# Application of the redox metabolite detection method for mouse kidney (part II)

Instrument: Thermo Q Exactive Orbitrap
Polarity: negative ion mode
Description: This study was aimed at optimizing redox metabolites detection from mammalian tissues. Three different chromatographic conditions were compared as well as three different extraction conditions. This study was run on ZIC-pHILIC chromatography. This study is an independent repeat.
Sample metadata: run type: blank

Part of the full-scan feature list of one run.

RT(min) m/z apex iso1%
2.83 79.957 5.0e5 -
2.86 165.019 9.5e5 -
2.88 85.029 2.4e7 -
3.00 140.072 3.7e6 -
3.00 115.076 1.3e6 8
3.00 183.103 4.9e5 -
3.03 238.127 1.7e7 -
3.03 475.256 3.1e6 23
3.03 344.150 1.3e6 21
3.03 300.120 6.5e5 -
3.05 273.101 4.6e5 10
3.05 224.093 5.7e5 15
3.05 157.087 5.4e5 -
3.08 199.097 8.0e5 -
3.08 167.054 6.0e5 -
3.10 348.182 6.0e5 22
3.10 135.945 3.4e6 -
3.10 242.103 1.3e6 12
3.10 261.149 9.9e5 -
3.10 215.092 6.5e5 -
3.10 79.957 5.9e5 -
3.10 309.145 5.5e5 18
3.10 240.124 5.0e5 -
3.13 219.175 3.8e6 -
3.13 233.103 2.2e6 -
3.13 226.108 2.2e6 -
3.13 316.140 2.1e6 -
3.13 137.940 1.3e6 -
3.13 244.119 9.9e5 12
3.13 166.062 6.1e5 -
3.13 249.149 6.1e5 19
3.13 214.108 6.0e5 -
3.13 310.130 4.6e5 -
3.15 85.029 3.2e7 -
3.15 254.070 7.1e5 14
3.15 166.047 7.0e5 -
3.15 185.112 6.4e5 -
3.20 220.179 6.8e5 7
3.20 189.077 6.7e5 -
3.20 184.061 6.5e5 -
3.22 171.102 5.2e5 -
3.25 157.123 2.2e6 -
3.25 241.217 1.0e6 -
3.27 85.029 3.5e7 -
3.30 79.957 6.3e5 -
3.32 377.142 6.1e6 13
3.32 279.233 9.6e5 -
3.32 421.169 6.6e5 -
3.32 293.175 5.9e5 -
3.32 255.233 6.7e6 17
3.32 281.248 4.9e6 18
3.32 227.202 2.3e6 15
3.32 253.217 1.8e6 14
3.32 283.264 1.7e6 -
3.32 355.098 1.1e6 -
3.32 359.132 7.1e5 11
3.32 246.057 6.9e5 -
3.32 380.186 5.8e5 -
3.32 632.258 5.4e5 -
3.32 269.248 5.4e5 -
3.32 288.058 4.6e5 -
3.40 122.025 1.2e6 -
3.40 115.004 9.7e5 -
3.40 137.024 5.3e5 -
3.42 94.981 2.8e7 -
3.42 102.056 2.1e7 4
3.42 76.970 1.5e6 -
3.42 87.009 1.2e6 -
3.42 120.548 1.2e6 -
3.42 96.977 9.4e5 -
3.42 88.988 8.3e5 -
3.42 88.048 8.0e5 -
3.42 138.020 7.6e5 -
3.42 200.585 6.2e5 -
3.42 71.014 6.0e5 -
3.42 133.014 5.2e5 -
3.42 75.009 4.6e5 -
3.45 135.945 9.3e7 3
3.45 85.029 7.3e7 3
3.45 117.056 3.3e7 6
3.45 169.098 1.7e7 -
3.45 111.020 1.5e7 4
3.45 91.022 5.7e6 4
3.45 139.938 5.3e6 -
3.45 255.233 5.1e6 17
3.45 237.124 4.6e6 -
3.45 170.082 3.4e6 11
3.45 91.040 3.3e6 -
3.45 154.087 2.8e6 10
3.45 281.248 2.8e6 24
3.45 119.035 2.3e6 5
3.45 159.066 2.3e6 -
3.45 156.067 2.2e6 8
3.45 143.035 2.1e6 8
3.45 233.103 1.9e6 12
3.45 227.202 1.9e6 11
3.45 265.148 1.8e6 18
3.45 325.184 1.6e6 17
3.45 112.985 1.5e6 -
3.45 226.108 1.5e6 17
3.45 95.980 1.4e6 -
3.45 89.024 1.3e6 -
3.45 157.051 1.3e6 -
3.45 283.264 1.2e6 27
3.45 73.029 1.2e6 -
3.45 311.169 1.1e6 19
3.45 83.025 1.1e6 -
3.45 133.945 1.1e6 -
3.45 253.217 1.1e6 21
3.45 339.200 9.7e5 9
3.45 101.061 9.7e5 -
3.45 129.056 9.3e5 -
3.45 171.066 9.2e5 -
3.45 250.036 7.8e5 -
3.45 147.066 7.6e5 -
3.45 112.040 7.4e5 -
3.45 143.071 7.3e5 -
3.45 130.931 6.9e5 -
3.45 355.098 6.7e5 -
3.45 137.036 6.6e5 -
3.45 161.077 6.1e5 31
3.45 98.025 6.0e5 -
3.45 421.169 5.6e5 11
3.45 172.958 5.5e5 -
3.45 214.108 5.1e5 -
3.45 158.082 5.1e5 -
3.45 248.973 5.1e5 -
3.45 166.047 5.1e5 -
3.45 252.616 4.9e5 32
3.47 316.140 1.2e6 21
3.47 87.045 1.5e7 -
3.47 100.986 1.1e6 -
3.47 241.217 8.2e5 -
3.47 166.062 6.1e5 -
3.47 254.070 5.7e5 -
3.47 167.054 4.9e5 -
3.50 165.041 5.9e5 -
3.54 85.029 2.1e7 -
3.54 135.971 1.3e6 -
3.57 279.233 6.9e5 21
3.62 135.971 1.2e6 -
3.74 238.128 5.6e5 -
3.77 87.045 4.5e6 -
3.77 244.119 9.5e5 12
3.77 123.902 7.1e5 -
3.82 169.098 1.2e7 -
3.82 137.940 8.6e5 9
3.84 135.945 3.6e6 -
3.84 171.102 4.6e5 -
3.86 249.149 5.0e5 -
3.86 117.056 1.0e7 -
3.86 87.045 7.5e6 -
3.89 85.029 2.5e7 -
3.89 102.056 8.4e6 -
3.89 143.108 2.3e6 -
3.89 166.047 5.0e5 -
3.91 242.103 1.1e6 14
3.96 220.179 6.8e5 -
3.96 166.047 5.2e5 -
3.99 119.035 1.2e6 -
3.99 115.076 1.0e6 7
4.01 166.062 5.0e5 -
4.06 102.056 1.6e7 -
4.06 91.022 1.9e6 -
4.06 261.149 9.5e5 -
4.13 85.029 5.6e7 4
4.13 135.945 2.7e7 -
4.13 94.981 2.7e7 -
4.13 102.056 2.4e7 4
4.13 87.045 1.1e7 -
4.13 111.020 1.1e7 -
4.13 137.940 1.0e7 -
4.13 117.056 5.6e6 -
4.13 91.040 2.8e6 4
4.13 119.035 2.5e6 5
4.13 114.936 1.9e6 -
4.13 76.970 1.4e6 -
4.13 120.548 1.4e6 -
4.13 95.980 1.3e6 -
4.13 161.077 1.0e6 12
4.13 116.934 9.3e5 -
4.13 200.585 8.5e5 -
4.13 101.061 5.8e5 -
4.13 88.988 5.8e5 -
4.13 133.945 5.7e5 -
4.13 145.051 5.2e5 -
4.13 170.574 4.7e5 -
4.13 172.061 4.6e5 -
4.13 244.012 4.6e5 -
4.16 169.098 1.9e7 9
4.16 192.103 2.9e6 13
4.16 172.958 1.2e6 -
4.16 250.036 1.2e6 -
4.16 265.148 9.1e5 15
4.16 123.902 8.5e5 -
4.16 115.040 6.2e5 -
4.16 166.062 6.0e5 -
4.16 167.054 5.9e5 -
4.16 79.957 5.5e5 -
4.16 135.030 5.0e5 -
4.16 196.098 5.0e5 -
4.23 237.124 2.9e6 15
4.23 166.048 4.7e5 -
4.26 201.077 6.3e5 -
4.28 240.124 4.7e5 -
4.31 135.971 1.2e6 -
4.40 121.029 1.0e6 -
4.50 244.119 1.1e6 -
4.53 135.971 1.2e6 -
4.53 140.072 1.1e6 -
4.60 166.047 5.6e5 -
4.60 79.957 4.7e5 -
4.63 135.945 6.2e6 4
4.63 167.054 4.9e5 -
4.70 172.958 7.5e5 -
4.72 135.971 1.2e6 -
4.72 100.986 9.8e5 -
4.77 94.981 1.1e7 -
4.77 166.048 5.1e5 -
4.82 100.986 1.0e6 -
4.85 94.981 1.3e7 -
4.85 91.022 1.8e6 -
4.85 119.035 1.3e6 -
4.85 89.024 8.6e5 -
4.87 135.945 3.5e6 -
4.87 121.029 1.1e6 -
4.87 167.054 4.8e5 -
4.87 96.977 4.6e5 -
4.90 137.940 1.3e6 -
5.07 91.040 1.1e6 -
5.12 135.971 1.4e6 -
5.14 100.986 7.7e5 -
5.34 135.971 1.6e6 -
5.39 91.022 1.6e6 -
5.41 135.945 5.6e6 4
5.41 121.029 1.1e6 -
5.44 91.040 1.9e6 -
5.44 166.047 5.7e5 -
5.46 143.108 2.3e6 -
5.46 421.169 6.0e5 -
5.49 199.170 1.7e6 -
5.49 89.024 9.1e5 -
5.49 101.061 5.1e5 -
5.50 253.217 1.6e6 -
5.51 166.054 9.3e7 5
5.51 94.981 1.6e7 -
5.51 102.056 1.2e7 -
5.51 170.997 4.3e6 -
5.51 206.047 2.2e6 8
5.51 91.040 2.1e6 4
5.51 119.035 1.4e6 -
5.51 100.986 1.1e6 -
5.51 254.070 6.8e5 -
5.51 269.248 5.8e5 18
5.51 96.977 5.8e5 -
5.51 167.054 5.7e5 -
5.51 246.057 5.2e5 11
5.51 399.181 4.7e5 -
5.53 255.233 9.9e6 17
5.53 377.142 4.9e6 11
5.53 281.248 4.6e6 18
5.53 283.264 4.2e6 22
5.53 227.202 2.1e6 14
5.53 325.184 1.3e6 19
5.53 311.169 1.3e6 -
5.53 241.217 1.2e6 22
5.53 250.036 1.1e6 8
5.53 76.970 9.7e5 -
5.53 279.233 9.0e5 -
5.53 95.980 8.4e5 -
5.53 339.200 7.1e5 27
5.56 91.022 1.6e6 -
5.83 89.024 7.4e5 -
5.90 135.971 1.8e6 -
5.90 91.022 1.5e6 -
5.90 248.973 6.4e5 -
5.98 121.029 9.2e5 -
6.10 166.047 4.8e5 -
6.10 167.054 4.6e5 -
6.17 100.986 8.3e5 -
6.22 135.945 1.2e6 -
6.27 119.035 7.5e5 -
6.35 115.076 8.9e5 10
6.44 91.022 1.1e6 -
6.47 135.971 2.0e6 -
6.52 137.940 6.0e5 -
6.54 135.945 1.2e6 -
6.59 166.047 4.6e5 -
6.62 91.022 1.3e6 -
6.64 95.980 4.7e5 -
6.71 166.048 4.6e5 -
6.74 169.098 2.3e6 -
6.74 293.175 7.5e5 -
6.79 143.108 2.1e6 -
6.79 135.971 1.9e6 -
6.79 93.035 7.0e5 6
6.81 167.054 4.8e5 -
6.89 166.047 4.5e5 -
6.96 168.050 2.9e6 -
6.96 121.029 9.2e5 -
6.96 166.047 4.9e5 -
6.98 191.108 1.3e6 -
6.98 163.113 1.1e6 13
7.21 188.093 9.8e6 10
7.25 91.022 1.2e6 -
7.38 121.029 8.6e5 -
7.43 137.036 5.0e5 -
7.48 187.061 9.2e5 -
7.48 84.009 6.9e5 -
7.52 215.092 1.7e6 -
7.52 135.971 9.5e5 -
7.52 215.056 6.1e5 11
7.55 102.056 6.3e6 -
7.55 128.035 6.3e5 -
7.60 242.103 2.8e6 13
7.60 184.061 1.5e6 -
7.62 140.072 2.1e6 9
7.62 216.088 5.4e5 -
7.65 128.035 1.3e6 -
7.67 121.029 8.7e5 -
7.67 632.258 5.4e5 -
7.72 189.077 2.9e6 9
7.72 128.035 1.6e6 -
7.72 135.030 1.2e6 4
7.72 165.019 1.0e6 -
7.75 102.056 6.7e6 -
7.75 93.035 6.3e5 -
7.79 100.986 7.8e5 -
7.87 355.098 1.3e6 -
7.89 121.029 9.4e5 -
7.92 94.981 4.8e6 -
7.94 147.030 3.1e6 -
7.94 128.035 1.8e6 -
7.94 174.077 6.9e5 -
7.94 173.045 5.9e5 8
7.97 91.022 1.1e6 -
7.99 161.046 2.4e6 -
8.02 102.056 6.3e6 -
8.06 135.971 1.0e6 -
8.06 132.030 6.2e5 -
8.16 91.022 1.1e6 -
8.24 115.076 6.7e5 -
8.29 121.029 7.9e5 -
8.31 94.981 4.9e6 -
8.31 84.009 9.8e5 -
8.31 90.971 6.0e5 -
8.34 100.986 1.0e6 -
8.41 188.939 6.4e5 -
8.44 121.029 7.4e5 -
8.49 90.971 5.9e5 -
8.56 100.986 1.0e6 -
8.56 122.967 6.8e5 -
8.59 94.981 5.9e6 -
8.59 93.035 9.4e5 -
8.64 115.076 6.5e5 -
8.66 91.022 1.0e6 -
8.69 121.029 8.5e5 -
8.69 84.009 7.8e5 -
8.71 172.958 2.1e6 -
8.74 156.943 6.6e5 -
8.74 222.915 5.0e5 -
8.79 93.035 1.0e6 -
8.84 100.986 9.2e5 -
8.89 121.029 8.5e5 -
8.89 156.943 6.8e5 -
8.94 90.971 6.5e5 -
8.99 117.929 9.1e5 -
9.01 84.009 7.9e5 4
9.06 91.022 1.1e6 -
9.11 116.928 7.4e6 -
9.11 100.986 9.9e5 -
9.16 93.035 9.8e5 -
9.16 121.029 7.4e5 -
9.26 93.035 9.4e5 -
9.26 100.986 9.3e5 -
9.26 115.076 6.6e5 -
9.26 103.004 6.3e5 -
9.31 90.971 6.0e5 -
9.39 228.932 5.5e5 -
9.41 122.967 7.0e5 -
9.46 121.029 7.1e5 -
9.49 116.928 7.9e6 -
9.49 135.971 1.8e6 -
9.49 100.986 9.3e5 -
9.49 117.929 8.7e5 -
9.49 84.009 8.1e5 -
9.56 121.029 7.6e5 -
9.59 93.035 9.3e5 10
9.61 100.985 9.5e5 -
9.61 115.076 6.2e5 -
9.64 91.022 1.0e6 3
9.79 100.986 8.7e5 -
9.79 115.076 6.6e5 -
9.84 135.971 1.7e6 -
9.86 112.985 4.8e5 -
9.89 121.029 7.9e5 -
9.91 91.022 9.8e5 -
10.02 272.883 1.1e6 -
10.02 195.906 9.4e5 -
10.02 100.986 9.2e5 -
